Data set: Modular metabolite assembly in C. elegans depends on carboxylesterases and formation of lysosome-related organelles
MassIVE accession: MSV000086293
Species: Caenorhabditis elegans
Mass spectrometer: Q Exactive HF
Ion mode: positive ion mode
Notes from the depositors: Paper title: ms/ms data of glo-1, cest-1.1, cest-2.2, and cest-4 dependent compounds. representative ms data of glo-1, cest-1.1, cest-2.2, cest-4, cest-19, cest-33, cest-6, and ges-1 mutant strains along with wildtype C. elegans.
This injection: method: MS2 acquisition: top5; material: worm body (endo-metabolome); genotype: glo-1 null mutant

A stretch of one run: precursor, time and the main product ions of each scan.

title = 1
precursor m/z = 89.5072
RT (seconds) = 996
|m/e|Relative|
|---:|---:|
|87.005|100|
|72.938|43|
|77.999|24|
|55.935|13|
|74.998|9|
|72.082|8|
$$$$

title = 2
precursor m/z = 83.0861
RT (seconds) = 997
|m/e|Relative|
|---:|---:|
|55.055|100|
|60.958|5|
|83.086|4|
|53.003|4|
$$$$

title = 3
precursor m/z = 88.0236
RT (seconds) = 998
|m/e|Relative|
|---:|---:|
|70.066|100|
|86.007|67|
|77.002|24|
$$$$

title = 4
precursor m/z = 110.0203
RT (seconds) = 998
|m/e|Relative|
|---:|---:|
|87.005|100|
|77.999|31|
|96.010|9|
|90.948|4|
$$$$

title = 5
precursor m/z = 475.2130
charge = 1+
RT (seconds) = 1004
|m/e|Relative|
|---:|---:|
|475.213|100|
|457.203|43|
|210.968|28|
|339.221|18|
|228.979|18|
|154.942|18|
|321.211|17|
|172.952|16|
|401.176|11|
|136.931|11|
|192.957|7|
|419.186|5|
|184.074|2|
|246.989|2|
|190.962|2|
|415.192|2|
|92.038|1|
$$$$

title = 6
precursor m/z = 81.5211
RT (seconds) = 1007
|m/e|Relative|
|---:|---:|
|56.966|100|
|79.055|47|
|53.039|12|
$$$$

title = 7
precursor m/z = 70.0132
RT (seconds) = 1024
|m/e|Relative|
|---:|---:|
|56.966|100|
|67.511|52|
|58.505|37|
$$$$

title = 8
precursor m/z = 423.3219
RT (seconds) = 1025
|m/e|Relative|
|---:|---:|
|423.321|100|
|341.179|29|
|86.097|22|
|342.183|13|
|184.074|6|
|163.015|5|
|125.000|4|
|339.220|2|
|87.100|2|
|92.037|2|
|56.966|2|
|359.187|2|
|391.334|1|
|373.320|1|
|83.086|1|
|81.070|1|
|321.208|1|
|85.102|1|
|380.717|1|
|169.856|1|
|82.086|1|
|69.079|1|
$$$$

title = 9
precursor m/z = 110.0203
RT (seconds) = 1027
|m/e|Relative|
|---:|---:|
|87.005|100|
|77.999|31|
|96.010|9|
|90.948|4|
|72.938|3|
$$$$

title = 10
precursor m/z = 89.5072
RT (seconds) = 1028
|m/e|Relative|
|---:|---:|
|87.005|100|
|72.938|57|
|77.999|22|
|74.998|16|
|55.935|12|
|72.082|9|
$$$$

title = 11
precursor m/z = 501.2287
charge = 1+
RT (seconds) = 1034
|m/e|Relative|
|---:|---:|
|501.229|100|
|483.218|85|
|347.226|59|
|210.968|27|
|172.952|19|
|365.236|18|
|427.192|17|
|154.941|17|
|228.979|14|
|136.931|10|
|184.074|9|
|192.958|6|
|246.990|3|
$$$$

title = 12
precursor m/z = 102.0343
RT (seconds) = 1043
|m/e|Relative|
|---:|---:|
|56.966|100|
|79.018|33|
|88.024|13|
|70.013|11|
|84.089|4|
$$$$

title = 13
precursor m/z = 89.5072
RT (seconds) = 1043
|m/e|Relative|
|---:|---:|
|87.005|100|
|72.938|67|
|77.999|34|
|55.935|13|
|74.998|12|
|72.082|10|
|71.930|7|
|50.056|4|
$$$$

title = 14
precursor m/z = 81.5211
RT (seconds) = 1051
|m/e|Relative|
|---:|---:|
|56.966|100|
|79.055|37|
|53.039|11|
|53.003|3|
$$$$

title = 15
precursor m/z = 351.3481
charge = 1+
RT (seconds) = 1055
|m/e|Relative|
|---:|---:|
|70.066|100|
|112.087|33|
|319.311|12|
$$$$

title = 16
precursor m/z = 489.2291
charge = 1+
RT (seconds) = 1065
|m/e|Relative|
|---:|---:|
|489.229|100|
|471.218|41|
|210.968|24|
|335.225|18|
|228.978|15|
|353.236|14|
|154.942|13|
|172.952|11|
|136.932|9|
|184.074|9|
|415.193|8|
|192.958|7|
|86.097|3|
|290.184|3|
|479.164|3|
|287.329|2|
|97.895|2|
|190.963|2|
|267.928|2|
|60.017|2|
$$$$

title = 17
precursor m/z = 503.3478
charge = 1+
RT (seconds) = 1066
|m/e|Relative|
|---:|---:|
|441.348|100|
|275.103|81|
|130.065|19|
|158.060|16|
|146.061|15|
|184.075|13|
|216.066|13|
|185.070|12|
|503.346|11|
|186.092|9|
|170.061|8|
|229.061|8|
|229.098|7|
|169.076|7|
|247.107|7|
|256.264|7|
|160.076|6|
|423.337|6|
|132.045|6|
|174.056|6|
|230.081|6|
|310.274|6|
$$$$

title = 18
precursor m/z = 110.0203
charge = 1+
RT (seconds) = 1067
|m/e|Relative|
|---:|---:|
|87.005|100|
|77.999|28|
|96.010|8|
|90.948|4|
|72.938|4|
$$$$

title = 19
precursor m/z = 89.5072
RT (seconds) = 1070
|m/e|Relative|
|---:|---:|
|87.005|100|
|72.938|59|
|77.999|36|
|55.935|15|
|74.998|14|
|65.993|7|
|71.930|4|
|84.003|3|
|71.941|3|
$$$$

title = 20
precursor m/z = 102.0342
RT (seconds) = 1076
|m/e|Relative|
|---:|---:|
|56.966|100|
|79.018|31|
|70.013|17|
|88.024|10|
|84.089|5|
$$$$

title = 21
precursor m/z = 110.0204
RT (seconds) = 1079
|m/e|Relative|
|---:|---:|
|87.005|100|
|77.999|31|
|96.010|7|
|90.948|4|
$$$$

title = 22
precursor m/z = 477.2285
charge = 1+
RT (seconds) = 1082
|m/e|Relative|
|---:|---:|
|477.230|100|
|210.968|46|
|154.942|29|
|459.219|26|
|228.979|25|
|172.952|25|
|136.931|21|
|403.192|11|
|192.958|11|
|421.201|11|
|184.074|7|
|341.237|5|
|190.963|3|
|359.248|3|
|143.111|3|
|50.017|2|
$$$$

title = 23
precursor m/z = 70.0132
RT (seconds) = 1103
|m/e|Relative|
|---:|---:|
|56.966|100|
|67.511|59|
|58.505|44|
|57.936|10|
$$$$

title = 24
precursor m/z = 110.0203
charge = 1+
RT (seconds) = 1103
|m/e|Relative|
|---:|---:|
|87.005|100|
|77.999|29|
|96.010|8|
|72.938|4|
|90.948|4|
$$$$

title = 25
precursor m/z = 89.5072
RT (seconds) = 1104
|m/e|Relative|
|---:|---:|
|87.005|100|
|72.938|53|
|77.999|35|
|74.998|12|
|55.935|9|
|71.930|6|
|72.081|5|
|71.941|5|
$$$$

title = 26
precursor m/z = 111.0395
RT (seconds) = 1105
|m/e|Relative|
|---:|---:|
|88.005|100|
|97.010|40|
|69.071|9|
|79.000|7|
|55.055|6|
|87.005|4|
$$$$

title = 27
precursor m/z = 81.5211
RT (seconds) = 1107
|m/e|Relative|
|---:|---:|
|56.966|100|
|79.055|59|
|53.039|12|
|54.035|4|
$$$$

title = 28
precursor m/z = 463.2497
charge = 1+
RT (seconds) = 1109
|m/e|Relative|
|---:|---:|
|463.250|100|
|445.240|36|
|172.952|32|
|154.942|31|
|136.931|24|
|184.073|10|
|210.968|10|
|228.979|7|
|407.228|4|
|281.314|3|
|192.957|3|
|231.887|3|
|82.010|3|
|195.166|2|
$$$$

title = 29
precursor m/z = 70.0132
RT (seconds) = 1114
|m/e|Relative|
|---:|---:|
|56.966|100|
|67.511|58|
|58.505|31|
|57.935|8|
|65.070|4|
|55.452|4|
$$$$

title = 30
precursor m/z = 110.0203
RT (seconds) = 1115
|m/e|Relative|
|---:|---:|
|87.005|100|
|77.999|28|
|96.010|8|
|90.948|4|
|72.938|4|
$$$$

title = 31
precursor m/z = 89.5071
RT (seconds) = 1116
|m/e|Relative|
|---:|---:|
|87.005|100|
|72.938|49|
|77.999|34|
|55.935|13|
|74.998|12|
|71.930|6|
|71.941|5|
|60.959|3|
|72.081|3|
$$$$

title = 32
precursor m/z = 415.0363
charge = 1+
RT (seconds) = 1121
|m/e|Relative|
|---:|---:|
|344.977|100|
|91.058|79|
|73.047|76|
|326.966|8|
|415.037|7|
|184.073|5|
$$$$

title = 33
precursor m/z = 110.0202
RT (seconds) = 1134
|m/e|Relative|
|---:|---:|
|87.005|100|
|77.999|33|
|96.010|10|
|90.948|5|
|72.938|4|
$$$$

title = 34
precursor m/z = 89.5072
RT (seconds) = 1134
|m/e|Relative|
|---:|---:|
|87.005|100|
|72.938|64|
|77.999|29|
|55.935|15|
|74.998|9|
|71.930|7|
|72.081|4|
|71.941|3|
|84.003|3|
$$$$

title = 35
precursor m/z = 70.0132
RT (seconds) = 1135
|m/e|Relative|
|---:|---:|
|56.966|100|
|67.511|64|
|58.505|37|
|57.936|16|
|58.570|6|
|54.065|6|
|52.090|5|
$$$$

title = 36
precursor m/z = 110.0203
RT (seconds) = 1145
|m/e|Relative|
|---:|---:|
|87.005|100|
|77.999|29|
|96.010|8|
|90.948|4|
|72.938|4|
$$$$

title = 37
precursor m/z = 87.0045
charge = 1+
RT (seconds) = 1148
|m/e|Relative|
|---:|---:|
|69.071|100|
|53.003|10|
|72.938|10|
|72.077|9|
|87.004|6|
$$$$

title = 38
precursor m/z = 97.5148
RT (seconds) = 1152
|m/e|Relative|
|---:|---:|
|56.966|100|
|56.943|21|
|55.055|21|
|72.938|12|
|79.055|5|
|69.071|5|
|90.948|3|
$$$$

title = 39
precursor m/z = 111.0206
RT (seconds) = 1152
|m/e|Relative|
|---:|---:|
|88.005|100|
|97.010|38|
|79.000|8|
|87.005|7|
|69.071|6|
|55.055|5|
$$$$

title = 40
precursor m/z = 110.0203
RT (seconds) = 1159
|m/e|Relative|
|---:|---:|
|87.005|100|
|77.999|31|
|96.010|8|
|90.948|4|
|72.938|4|
$$$$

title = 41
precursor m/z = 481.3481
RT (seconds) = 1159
|m/e|Relative|
|---:|---:|
|309.335|100|
|327.345|33|
|308.331|15|
|407.312|7|
|326.342|6|
|155.011|5|
|84.081|5|
|463.338|4|
|340.293|3|
$$$$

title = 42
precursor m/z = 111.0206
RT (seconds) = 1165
|m/e|Relative|
|---:|---:|
|88.005|100|
|97.010|35|
|78.999|8|
|87.005|7|
|69.071|5|
|55.055|3|
$$$$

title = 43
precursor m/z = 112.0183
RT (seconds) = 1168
|m/e|Relative|
|---:|---:|
|89.003|100|
|98.008|43|
|70.943|23|
|70.066|15|
|79.997|6|
|88.953|5|
|88.005|4|
|97.010|3|
$$$$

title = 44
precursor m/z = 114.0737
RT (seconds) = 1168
|m/e|Relative|
|---:|---:|
|72.938|100|
|90.948|42|
|73.048|11|
|91.058|9|
|71.030|4|
$$$$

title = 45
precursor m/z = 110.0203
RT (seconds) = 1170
|m/e|Relative|
|---:|---:|
|87.005|100|
|77.999|33|
|96.010|7|
|90.948|5|
|72.938|4|
$$$$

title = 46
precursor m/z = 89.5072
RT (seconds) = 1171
|m/e|Relative|
|---:|---:|
|87.005|100|
|72.938|51|
|77.999|24|
|55.935|11|
|74.998|10|
|71.930|5|
|65.993|4|
$$$$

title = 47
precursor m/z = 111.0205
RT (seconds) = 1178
|m/e|Relative|
|---:|---:|
|88.005|100|
|97.010|31|
|87.005|9|
|79.000|8|
|69.071|6|
|55.055|4|
$$$$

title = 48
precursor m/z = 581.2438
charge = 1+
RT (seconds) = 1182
|m/e|Relative|
|---:|---:|
|337.024|100|
|525.181|68|
|393.086|59|
|469.118|44|
|57.071|32|
|147.117|24|
|581.243|24|
|239.047|21|
|83.050|20|
|295.111|7|
|413.057|7|
|91.055|5|
|227.047|4|
|141.070|4|
|189.164|3|
|133.101|3|
$$$$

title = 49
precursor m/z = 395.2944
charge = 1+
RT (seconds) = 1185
|m/e|Relative|
|---:|---:|
|187.076|100|
|395.293|76|
|227.107|32|
|95.086|31|
|229.123|30|
|241.123|24|
|81.070|23|
|83.086|20|
|69.071|20|
|184.073|19|
|203.107|19|
|109.102|17|
|367.301|16|
|283.170|16|
|215.107|15|
|269.154|14|
|97.102|14|
|57.071|12|
|255.139|11|
|175.076|11|
|157.065|10|
|189.091|10|
$$$$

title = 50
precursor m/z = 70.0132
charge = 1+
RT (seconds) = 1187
|m/e|Relative|
|---:|---:|
|56.966|100|
|67.510|64|
|58.506|55|
|57.936|51|
$$$$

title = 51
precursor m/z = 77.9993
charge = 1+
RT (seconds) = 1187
|m/e|Relative|
|---:|---:|
|72.938|100|
|55.935|10|
|75.497|7|
|71.941|5|
|59.810|3|
$$$$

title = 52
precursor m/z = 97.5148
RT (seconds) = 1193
|m/e|Relative|
|---:|---:|
|56.966|100|
|56.943|63|
|55.055|53|
|72.938|33|
|69.071|13|
|79.055|10|
|55.935|7|
|86.007|6|
|74.998|5|
|90.948|5|
|56.050|4|
|70.066|4|
|55.019|4|
|74.007|3|
$$$$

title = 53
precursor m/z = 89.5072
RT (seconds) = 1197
|m/e|Relative|
|---:|---:|
|87.005|100|
|72.938|50|
|77.999|25|
|55.935|12|
|74.998|7|
|71.930|4|
$$$$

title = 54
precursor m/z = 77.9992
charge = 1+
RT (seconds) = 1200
|m/e|Relative|
|---:|---:|
|72.938|100|
|55.935|8|
|75.497|8|
|74.999|7|
|71.941|6|
|55.391|6|
|50.542|6|
|54.465|5|
$$$$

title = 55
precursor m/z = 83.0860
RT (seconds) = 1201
|m/e|Relative|
|---:|---:|
|55.055|100|
|72.938|13|
|83.086|5|
|53.003|4|
|60.958|3|
$$$$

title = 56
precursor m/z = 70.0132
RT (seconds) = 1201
|m/e|Relative|
|---:|---:|
|56.966|100|
|67.511|87|
|57.936|51|
|58.505|36|
|53.843|20|
|60.094|19|
|60.321|18|
|56.133|18|
$$$$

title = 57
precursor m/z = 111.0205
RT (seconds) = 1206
|m/e|Relative|
|---:|---:|
|88.005|100|
|97.010|34|
|87.005|12|
|78.999|8|
|69.071|5|
|77.999|5|
|55.055|4|
$$$$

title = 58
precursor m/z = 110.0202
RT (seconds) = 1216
|m/e|Relative|
|---:|---:|
|87.005|100|
|77.999|32|
|96.010|7|
|90.948|4|
|72.938|4|
$$$$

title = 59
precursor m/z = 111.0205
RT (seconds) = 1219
|m/e|Relative|
|---:|---:|
|88.005|100|
|97.010|34|
|87.005|13|
|79.000|9|
|69.070|4|
|55.055|3|
|77.999|3|
$$$$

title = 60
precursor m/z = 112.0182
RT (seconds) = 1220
|m/e|Relative|
|---:|---:|
|89.003|100|
|98.008|38|
|70.942|26|
|70.066|11|
|79.997|9|
|88.953|8|
|88.005|5|
$$$$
